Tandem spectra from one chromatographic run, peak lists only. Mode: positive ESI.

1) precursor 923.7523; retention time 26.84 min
m/z | 321.2864 | 341.1900 | 345.3071 | 393.4020 | 399.2844 | 513.3926 | 521.4241 | 557.4979 | 571.5304 | 578.4332 | 579.6339 | 591.4424 | 595.5632 | 625.6918 | 637.8740 | 639.5649 | 640.8252 | 641.4881 | 643.6849 | 671.4172 | 792.0189 | 793.7816 | 805.6609 | 811.9608 | 827.3722 | 835.8929 | 841.6242 | 855.8108 | 864.2863 | 865.4208 | 866.2927 | 884.3036 | 891.9328 | 894.8950 | 905.8185 | 907.0160
I(rel) | 30.1 | 17.6 | 13.3 | 31.1 | 12.4 | 14.4 | 17.6 | 15.9 | 12.2 | 14.2 | 31.9 | 11.3 | 16.7 | 39.3 | 36.9 | 60.7 | 29.8 | 50.2 | 35.8 | 43.1 | 13.1 | 12.1 | 30.8 | 11.3 | 15.3 | 36.9 | 14.2 | 16.6 | 39.1 | 100.0 | 15.1 | 12.7 | 12.1 | 25.7 | 60.5 | 14.2

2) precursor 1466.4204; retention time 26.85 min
m/z | 601.7281 | 615.5941 | 861.3037 | 865.9825 | 875.8289 | 888.7972 | 1183.8616 | 1198.7577 | 1329.3473 | 1398.1565 | 1408.6323 | 1410.0685 | 1412.8112 | 1418.5349 | 1425.0366 | 1437.6951 | 1448.4238 | 1451.3082 | 1464.3752
I(rel) | 10.3 | 17.3 | 26.6 | 10.7 | 28.9 | 17.2 | 13.2 | 19.8 | 20.5 | 68.8 | 100.0 | 46.2 | 31.0 | 5.2 | 32.4 | 28.3 | 37.8 | 31.3 | 41.2

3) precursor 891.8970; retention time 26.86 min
m/z | 268.3004 | 338.3061 | 341.3531 | 605.5991 | 891.8980
I(rel) | 6.1 | 13.5 | 100.0 | 75.4 | 5.0

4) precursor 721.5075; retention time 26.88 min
m/z | 184.1129 | 193.2444 | 285.2052 | 309.0442 | 315.2435 | 335.3576 | 338.3675 | 343.3138 | 351.2939 | 366.3840 | 380.4100 | 381.3746 | 383.3933 | 397.3820 | 400.4067 | 403.3389 | 437.2647 | 463.3799 | 467.4941 | 469.2029 | 531.6639 | 579.5486 | 581.3692 | 595.4436 | 597.5474 | 623.6137 | 636.7043 | 639.2569 | 647.4636 | 653.3495 | 660.9890 | 661.8527 | 663.3796 | 679.4550 | 702.8251 | 703.8290
I(rel) | 51.2 | 10.7 | 10.7 | 12.9 | 15.7 | 9.2 | 15.5 | 8.6 | 7.9 | 13.9 | 8.0 | 11.7 | 9.6 | 33.5 | 10.3 | 10.8 | 8.3 | 9.5 | 16.4 | 9.6 | 8.1 | 16.8 | 17.1 | 12.7 | 12.0 | 10.7 | 8.5 | 62.0 | 22.9 | 13.0 | 39.1 | 27.3 | 49.7 | 12.4 | 90.9 | 100.0

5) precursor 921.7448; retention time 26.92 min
m/z | 287.3033 | 312.3242 | 497.1493 | 548.5416 | 575.5417 | 576.5305 | 602.5648 | 604.7097 | 607.6530 | 623.7534 | 624.3605 | 625.5886 | 628.5682 | 635.6452 | 637.5895 | 639.5479 | 641.5140 | 665.2672 | 669.1922 | 689.5742 | 788.5673 | 789.6471 | 805.6443 | 820.6555 | 836.6116 | 839.4191 | 861.8242 | 862.9679 | 863.6869 | 865.6087 | 877.5915 | 891.8378 | 894.7503 | 903.6292 | 904.7822 | 906.5316
I(rel) | 8.7 | 9.5 | 12.7 | 9.8 | 26.7 | 11.4 | 17.1 | 11.9 | 22.3 | 11.0 | 15.3 | 8.7 | 10.5 | 11.0 | 21.8 | 24.1 | 15.5 | 10.0 | 21.9 | 11.3 | 9.4 | 25.5 | 38.2 | 9.9 | 14.9 | 12.4 | 36.2 | 10.0 | 31.9 | 8.5 | 13.9 | 13.6 | 11.2 | 10.4 | 100.0 | 14.6

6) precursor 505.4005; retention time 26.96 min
m/z | 179.1590 | 219.9786 | 253.0428 | 255.0339 | 266.8317 | 269.2735 | 283.0453 | 292.3140 | 307.0078 | 321.2220 | 328.1269 | 335.2993 | 341.0190 | 343.3873 | 368.3412 | 404.2996 | 409.3602 | 417.2782 | 423.2209 | 431.4001 | 434.2507 | 441.8022 | 444.3508 | 445.3882 | 446.6702 | 447.3445 | 448.2809 | 459.5345 | 463.2128 | 464.3702 | 467.1663 | 469.4538 | 477.7184 | 487.4680 | 488.4656 | 496.7227
I(rel) | 5.6 | 3.7 | 48.8 | 9.2 | 11.5 | 7.5 | 4.8 | 4.0 | 5.6 | 7.9 | 5.3 | 5.8 | 8.2 | 6.0 | 3.9 | 10.1 | 4.7 | 10.8 | 16.5 | 3.8 | 7.3 | 5.2 | 4.2 | 52.3 | 14.7 | 36.4 | 9.7 | 13.5 | 11.0 | 9.5 | 5.3 | 10.4 | 8.2 | 100.0 | 33.3 | 10.3

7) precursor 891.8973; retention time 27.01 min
m/z | 268.3004 | 338.3061 | 341.3531 | 605.5991 | 891.8980
I(rel) | 6.0 | 13.2 | 100.0 | 74.1 | 5.1

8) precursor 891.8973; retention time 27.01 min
m/z | 268.3123 | 341.6570 | 605.7112 | 606.3174
I(rel) | 4.6 | 100.0 | 77.0 | 41.0

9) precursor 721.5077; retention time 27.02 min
m/z | 183.9961 | 184.9588 | 284.2344 | 327.3434 | 340.2928 | 356.4222 | 364.3777 | 365.3454 | 366.4081 | 385.4086 | 397.3339 | 437.2949 | 463.3580 | 464.3334 | 482.3818 | 493.4139 | 499.1946 | 509.4598 | 517.3817 | 519.8156 | 525.2702 | 571.2689 | 587.5319 | 597.5792 | 623.6478 | 635.5806 | 636.6780 | 639.6685 | 661.3222 | 663.0916 | 663.7838 | 678.4758 | 680.0620 | 702.9068 | 703.8756 | 704.5876
I(rel) | 100.0 | 19.7 | 9.7 | 13.8 | 9.5 | 15.9 | 51.2 | 18.9 | 31.1 | 9.4 | 32.7 | 14.4 | 12.5 | 17.2 | 14.1 | 11.8 | 12.2 | 14.7 | 13.1 | 13.9 | 12.1 | 14.4 | 12.9 | 11.7 | 13.1 | 15.8 | 17.8 | 11.0 | 75.3 | 11.8 | 21.7 | 15.2 | 12.0 | 60.3 | 40.4 | 22.5

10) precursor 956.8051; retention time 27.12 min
m/z | 335.2949 | 478.4791 | 589.7748 | 616.5299 | 618.5239 | 619.6047 | 644.1105 | 644.7413 | 657.5310 | 658.6252 | 670.7097 | 671.8288 | 672.5840 | 673.5797 | 677.5603 | 700.6993 | 703.5862 | 715.7928 | 718.5829 | 773.8019 | 859.0178 | 866.7252 | 868.0015 | 869.1178 | 893.9631 | 896.1223 | 896.8873 | 897.8619 | 898.6566 | 910.7568 | 913.5960 | 914.9314 | 936.9627 | 938.0260 | 938.8606 | 939.8865
I(rel) | 8.5 | 25.8 | 9.2 | 14.2 | 12.3 | 13.7 | 8.6 | 13.3 | 100.0 | 86.6 | 8.1 | 15.7 | 11.4 | 7.9 | 7.5 | 28.2 | 8.9 | 8.6 | 67.5 | 16.7 | 7.9 | 9.4 | 6.4 | 6.4 | 6.4 | 11.0 | 34.4 | 33.0 | 30.5 | 39.8 | 15.6 | 8.7 | 7.5 | 53.6 | 71.1 | 12.2

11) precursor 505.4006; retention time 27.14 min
m/z | 137.0647 | 175.2206 | 178.1866 | 253.1159 | 269.1022 | 283.0552 | 309.1971 | 319.2924 | 329.2917 | 341.2065 | 355.1105 | 363.7196 | 364.9935 | 377.4324 | 387.2484 | 391.3342 | 401.0299 | 417.2212 | 420.1370 | 423.1970 | 437.3312 | 442.5261 | 444.4493 | 445.3203 | 446.9121 | 448.3106 | 449.2585 | 459.3011 | 463.6626 | 464.3447 | 469.5264 | 475.3191 | 487.5897 | 488.6720 | 496.3742 | 497.0937
I(rel) | 5.7 | 5.5 | 6.1 | 42.0 | 10.1 | 5.7 | 5.1 | 6.9 | 18.8 | 7.9 | 5.4 | 9.2 | 5.8 | 6.7 | 7.2 | 5.8 | 6.8 | 12.2 | 4.8 | 12.0 | 10.3 | 5.8 | 12.7 | 25.9 | 24.1 | 7.0 | 5.8 | 8.8 | 11.0 | 6.7 | 16.2 | 6.3 | 100.0 | 18.9 | 17.7 | 21.9

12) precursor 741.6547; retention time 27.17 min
m/z | 223.2483 | 257.2924 | 309.1315 | 355.0411 | 357.2942 | 367.1426 | 422.3331 | 436.8068 | 459.2721 | 467.4057 | 468.5381 | 484.2508 | 495.5205 | 505.2462 | 524.3327 | 541.6158 | 551.5193 | 606.6496 | 644.1651 | 657.9229 | 673.6641 | 681.3527 | 682.3074 | 683.5292 | 685.9713 | 695.6470 | 697.6891 | 699.6158 | 703.2083 | 705.9974 | 709.6138 | 711.7082 | 715.0166 | 722.6366 | 723.6212 | 724.3991
I(rel) | 3.6 | 6.0 | 5.9 | 4.2 | 9.8 | 5.3 | 4.7 | 7.8 | 4.2 | 7.2 | 11.0 | 3.8 | 9.1 | 4.1 | 7.1 | 4.5 | 4.1 | 6.4 | 9.5 | 3.8 | 4.6 | 5.0 | 3.9 | 22.2 | 8.6 | 4.6 | 7.2 | 10.5 | 4.5 | 9.1 | 7.0 | 4.6 | 7.2 | 16.5 | 100.0 | 18.1

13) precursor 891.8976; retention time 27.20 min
m/z | 268.3005 | 338.3063 | 341.3534 | 605.5995 | 891.8978
I(rel) | 6.8 | 14.1 | 100.0 | 71.6 | 3.8

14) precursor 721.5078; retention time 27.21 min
m/z | 184.0818 | 265.0983 | 291.0740 | 325.1864 | 338.3633 | 364.3818 | 366.4288 | 382.4712 | 397.2319 | 408.6792 | 415.2200 | 465.3402 | 466.7454 | 497.3557 | 523.7789 | 555.3692 | 590.6347 | 605.8361 | 612.7242 | 619.7168 | 623.5686 | 624.5503 | 633.4465 | 636.5258 | 639.3329 | 649.6682 | 661.2048 | 661.9227 | 663.3253 | 665.5620 | 679.4588 | 685.7385 | 702.6224 | 703.8019 | 704.7069 | 712.5985
I(rel) | 100.0 | 12.8 | 13.3 | 26.1 | 10.3 | 44.3 | 38.3 | 25.0 | 56.7 | 13.8 | 13.4 | 40.4 | 15.9 | 11.4 | 11.9 | 15.8 | 16.4 | 10.6 | 14.8 | 17.9 | 38.6 | 14.7 | 14.2 | 15.6 | 35.6 | 17.0 | 42.9 | 10.6 | 35.7 | 13.2 | 14.9 | 20.0 | 93.3 | 41.7 | 32.5 | 26.6

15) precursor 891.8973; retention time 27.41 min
m/z | 268.3004 | 338.3062 | 341.3532 | 605.5992 | 891.9012
I(rel) | 6.9 | 14.3 | 100.0 | 75.5 | 3.8

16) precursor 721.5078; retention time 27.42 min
m/z | 184.0730 | 185.2271 | 301.1996 | 354.2817 | 356.2954 | 364.4069 | 365.3562 | 382.4323 | 383.3908 | 397.4016 | 455.3010 | 478.5640 | 502.4373 | 515.1761 | 539.3871 | 553.6099 | 571.1721 | 595.4756 | 597.5739 | 625.9329 | 634.8321 | 637.4244 | 638.8791 | 639.6731 | 653.1168 | 660.9243 | 661.8815 | 663.5065 | 665.7586 | 677.3149 | 679.6003 | 687.8669 | 702.6091 | 703.7940 | 704.6516 | 708.7988
I(rel) | 59.4 | 13.0 | 10.3 | 11.2 | 11.1 | 16.8 | 79.5 | 100.0 | 11.1 | 29.0 | 9.7 | 9.1 | 15.6 | 10.9 | 9.0 | 10.1 | 9.4 | 24.7 | 32.4 | 9.1 | 9.1 | 17.5 | 30.2 | 14.8 | 28.5 | 46.0 | 34.9 | 55.4 | 15.7 | 10.5 | 12.4 | 11.9 | 40.4 | 92.0 | 23.5 | 10.9

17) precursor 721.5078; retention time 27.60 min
m/z | 184.0475 | 185.0780 | 198.9157 | 312.3576 | 353.0895 | 364.3541 | 365.4260 | 366.4219 | 367.2587 | 382.4081 | 397.3713 | 437.1871 | 438.3226 | 475.4793 | 521.5380 | 523.4429 | 541.5092 | 583.5898 | 589.8541 | 597.5329 | 623.4947 | 630.5281 | 636.3951 | 639.4087 | 647.6147 | 652.6142 | 660.6660 | 661.6164 | 663.4665 | 675.5605 | 677.8037 | 678.7070 | 702.7408 | 703.7299 | 704.4760 | 712.5836
I(rel) | 100.0 | 32.0 | 12.4 | 12.3 | 11.4 | 8.9 | 50.5 | 11.5 | 11.3 | 50.0 | 33.3 | 16.3 | 10.3 | 12.1 | 12.0 | 19.0 | 8.9 | 10.5 | 11.0 | 30.3 | 9.1 | 16.0 | 14.1 | 11.8 | 10.1 | 12.4 | 24.8 | 52.7 | 63.7 | 44.4 | 9.7 | 10.6 | 28.4 | 50.0 | 10.2 | 12.1

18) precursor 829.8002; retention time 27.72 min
m/z | 523.8488 | 569.8848 | 570.6468 | 571.3016 | 812.6945
I(rel) | 100.0 | 20.2 | 69.4 | 52.6 | 9.9

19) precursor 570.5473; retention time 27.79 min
m/z | 120.9979 | 123.0484 | 135.0463 | 137.0621 | 149.0685 | 151.1069 | 158.1931 | 163.1109 | 172.1463 | 207.1961 | 225.1423 | 253.3068 | 254.2488 | 271.3176 | 272.2641 | 281.2399 | 283.2755 | 299.2401 | 328.3008 | 496.5052 | 514.5400
I(rel) | 6.2 | 5.7 | 11.7 | 4.3 | 7.5 | 3.5 | 4.7 | 4.5 | 4.6 | 3.9 | 48.2 | 2.4 | 23.9 | 6.3 | 100.0 | 2.2 | 2.0 | 13.3 | 14.1 | 9.3 | 2.0

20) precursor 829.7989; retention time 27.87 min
m/z | 523.5494 | 524.5576 | 569.7704 | 570.6334 | 571.6060 | 572.5198 | 573.4869 | 813.8221
I(rel) | 14.2 | 26.1 | 2.9 | 54.4 | 100.0 | 3.5 | 3.6 | 5.8

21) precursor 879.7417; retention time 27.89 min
m/z | 571.4803 | 575.5026 | 577.5705 | 595.5276 | 597.5253 | 598.6273 | 599.5215 | 601.5409 | 603.5206 | 623.5281 | 624.7623 | 625.5213 | 651.5584 | 879.7485
I(rel) | 3.6 | 11.4 | 6.3 | 3.5 | 100.0 | 3.4 | 40.8 | 6.2 | 4.1 | 50.7 | 2.3 | 30.8 | 2.2 | 96.6

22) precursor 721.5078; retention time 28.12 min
m/z | 184.0955 | 201.1788 | 210.0519 | 293.2243 | 334.3951 | 351.2900 | 352.1760 | 353.2482 | 366.4376 | 377.2029 | 382.4678 | 397.3072 | 400.4824 | 437.1384 | 456.2719 | 521.5720 | 533.3910 | 539.5734 | 589.7162 | 595.3808 | 597.6367 | 616.4369 | 625.6566 | 636.5558 | 639.0551 | 647.4705 | 653.7512 | 660.7769 | 661.6605 | 663.0539 | 663.8132 | 685.6865 | 687.7320 | 702.6124 | 703.7504 | 704.6766
I(rel) | 42.3 | 15.4 | 8.5 | 10.8 | 8.9 | 60.1 | 57.6 | 23.1 | 13.5 | 22.2 | 21.9 | 44.9 | 9.0 | 15.1 | 9.8 | 31.0 | 19.0 | 56.0 | 8.9 | 8.8 | 17.0 | 9.8 | 18.0 | 10.8 | 16.4 | 28.3 | 14.1 | 52.9 | 24.7 | 13.4 | 16.7 | 14.2 | 9.7 | 32.4 | 100.0 | 24.9

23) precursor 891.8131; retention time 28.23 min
m/z | 268.3000 | 338.3060 | 341.3531 | 605.5986
I(rel) | 6.4 | 11.3 | 100.0 | 69.2

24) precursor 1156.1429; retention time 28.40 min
m/z | 268.3006 | 338.3062 | 339.3095 | 605.5995 | 606.6027 | 1156.1422
I(rel) | 8.6 | 22.4 | 3.8 | 100.0 | 40.9 | 2.4

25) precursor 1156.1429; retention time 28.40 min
m/z | 268.3207 | 338.3590 | 605.5436 | 606.2256 | 1138.1462
I(rel) | 4.1 | 11.5 | 69.6 | 100.0 | 8.4

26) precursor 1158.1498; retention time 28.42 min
m/z | 268.3006 | 269.3040 | 338.3062 | 339.3094 | 340.3124 | 605.5997 | 606.6028 | 607.6058 | 1158.1505
I(rel) | 9.6 | 4.7 | 21.0 | 13.2 | 2.3 | 59.7 | 100.0 | 38.3 | 5.1

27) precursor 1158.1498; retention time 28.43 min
m/z | 338.4014 | 339.4097 | 605.9274 | 606.7602 | 607.4573 | 1139.2128 | 1140.2383
I(rel) | 8.9 | 4.5 | 100.0 | 84.4 | 60.5 | 10.9 | 4.5

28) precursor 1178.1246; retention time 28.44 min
m/z | 841.0192 | 1160.3262 | 1161.3770
I(rel) | 68.1 | 96.6 | 100.0

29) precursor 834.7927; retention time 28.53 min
m/z | 100.0173 | 109.1014 | 116.1473 | 117.0341 | 125.1605 | 184.0741 | 214.9742 | 218.0792 | 295.8266 | 323.0208 | 324.0535 | 348.6880 | 364.9554 | 523.4737 | 545.4550 | 563.5110 | 570.5521 | 592.5314 | 603.3698 | 609.2678 | 622.3695 | 721.5886 | 747.4865
I(rel) | 18.6 | 20.5 | 25.9 | 19.0 | 19.9 | 33.0 | 20.3 | 25.0 | 23.3 | 26.2 | 21.0 | 21.3 | 23.3 | 44.7 | 41.4 | 25.2 | 100.0 | 82.8 | 20.1 | 21.8 | 22.5 | 23.4 | 27.2

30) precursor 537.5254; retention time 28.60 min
m/z | 113.1127 | 123.1005 | 125.1273 | 127.0733 | 137.0469 | 141.1558 | 155.0603 | 169.2068 | 183.2313 | 207.2126 | 225.1827 | 237.2448 | 239.2311 | 253.2912 | 257.2938 | 263.2931 | 281.2411 | 282.1829 | 297.3116 | 299.3401 | 309.3742 | 337.3297 | 355.3935 | 369.1849 | 377.3465 | 399.3355 | 439.1457 | 455.2061 | 463.5089 | 477.3174 | 479.3599 | 495.3977 | 504.2023 | 518.6534 | 519.5009 | 520.1848
I(rel) | 7.7 | 8.0 | 2.6 | 11.6 | 4.9 | 21.6 | 24.7 | 17.4 | 4.7 | 2.6 | 21.9 | 2.9 | 27.6 | 7.1 | 9.0 | 27.6 | 100.0 | 9.4 | 23.4 | 12.6 | 7.0 | 5.3 | 2.6 | 3.6 | 2.7 | 3.6 | 2.7 | 6.4 | 3.3 | 12.7 | 19.7 | 3.2 | 10.3 | 2.9 | 19.8 | 23.6

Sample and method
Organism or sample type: Homo sapiens
Mass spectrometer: LTQ Orbitrap Velos
Material: cells
Time: 48 h
Treatment: viral protein orf10 plasmid
Strain: HEK293T
Title: A global lipid map reveals host dependency factors conserved across SARS-CoV-2 variants
